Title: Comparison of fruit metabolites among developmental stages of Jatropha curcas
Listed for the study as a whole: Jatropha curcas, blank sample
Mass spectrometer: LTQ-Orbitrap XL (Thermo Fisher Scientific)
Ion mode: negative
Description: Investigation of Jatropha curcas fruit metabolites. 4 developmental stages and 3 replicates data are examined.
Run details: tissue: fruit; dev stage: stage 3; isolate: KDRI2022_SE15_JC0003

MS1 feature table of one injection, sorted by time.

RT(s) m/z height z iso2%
2574 740.530 7.1e4 - -
2579 199.094 6.9e4 - -
2581 788.377 2.2e5 1 -
2581 291.232 1.2e5 - -
2581 661.234 8.9e4 - -
2581 277.216 8.8e4 - -
2581 477.242 6.9e4 - -
2583 529.300 5.0e5 1 -
2583 475.245 1.5e5 - -
2583 659.237 1.0e5 - -
2583 319.227 7.0e4 - -
2604 561.326 3.8e5 1 -
2604 751.538 1.6e5 - -
2606 291.196 3.0e5 - -
2610 1448.787 3.8e5 - -
2610 962.496 2.5e5 - -
2610 199.095 7.2e4 - -
2611 802.558 7.0e4 - -
2615 350.109 7.0e4 - -
2620 1450.792 1.6e5 - -
2622 699.205 1.4e5 - -
2624 485.274 1.4e5 - -
2624 425.257 7.7e4 - -
2631 504.308 4.0e5 1 -
2636 544.965 1.1e5 - -
2638 295.227 2.9e5 1 -
2638 1320.650 1.8e5 - -
2638 443.927 7.0e4 - -
2643 595.287 2.5e5 - -
2643 571.070 1.7e5 - -
2643 1321.645 1.6e5 - -
2643 715.220 6.9e4 1 -
2647 561.326 1.1e5 - -
2648 801.385 7.3e4 - -
2650 161.045 6.7e5 - -
2652 719.484 6.5e5 - -
2652 293.211 7.9e4 - -
2652 199.096 7.4e4 - -
2652 1099.676 6.8e4 - -
2654 311.222 1.5e5 - -
2657 834.359 8.4e4 - -
2657 721.491 7.5e4 - -
2663 199.094 6.8e4 - -
2664 478.292 8.4e4 - -
2666 304.112 3.7e5 - -
2677 758.343 3.8e5 1 -
2677 776.550 2.8e5 - -
2677 785.362 7.3e4 - -
2680 819.477 7.8e4 1 -
2682 152.996 3.1e5 - -
2682 845.492 7.5e4 - -
2684 436.254 4.0e5 - -
2684 784.359 2.1e5 - -
2684 199.087 6.7e4 - -
2686 455.240 1.0e5 - -
2686 738.506 9.3e4 - -
2687 629.203 1.6e5 - -
2687 1239.560 1.4e5 1 -
2687 631.200 9.9e4 - -
2687 655.219 7.5e4 - -
2687 1098.640 7.0e4 - -
2691 339.199 4.6e5 - -
2691 485.310 8.5e4 - -
2691 589.297 7.7e4 - -
2691 577.219 7.1e4 - -
2696 199.089 7.7e4 - -
2700 340.202 1.1e5 - -
2700 954.581 1.0e5 1 -
2701 740.289 2.1e5 - -
2701 928.566 2.1e5 1 -
2701 487.290 2.0e5 1 -
2701 505.311 8.0e4 - -
2701 555.303 7.2e4 - -
2701 509.287 6.6e4 - -
2703 1268.863 9.4e4 1 -
2703 581.319 9.3e4 - -
2705 1083.660 2.4e5 1 17
2705 505.300 1.7e5 - -
2707 867.432 5.1e5 1 14
2707 504.308 3.1e5 - -
2707 741.293 8.4e4 - -
2708 738.292 3.5e5 1 -
2708 556.297 7.3e4 - -
2710 554.300 3.1e5 - -
2710 744.392 7.3e4 - -
2714 504.292 6.9e4 - -
2717 579.282 3.0e5 1 -
2717 297.152 1.3e5 - -
2717 723.422 6.6e4 - -
2723 505.255 7.8e5 - -
2728 506.259 2.2e5 - -
2728 478.292 6.6e4 - -
2740 487.290 2.0e5 1 -
2740 537.326 1.2e5 - -
2740 1095.472 1.2e5 1 -
2740 907.726 8.8e4 1 -
2740 777.554 8.7e4 - -
2744 305.115 7.7e4 - -
2747 720.488 2.8e5 - -
2747 595.287 9.2e4 - -
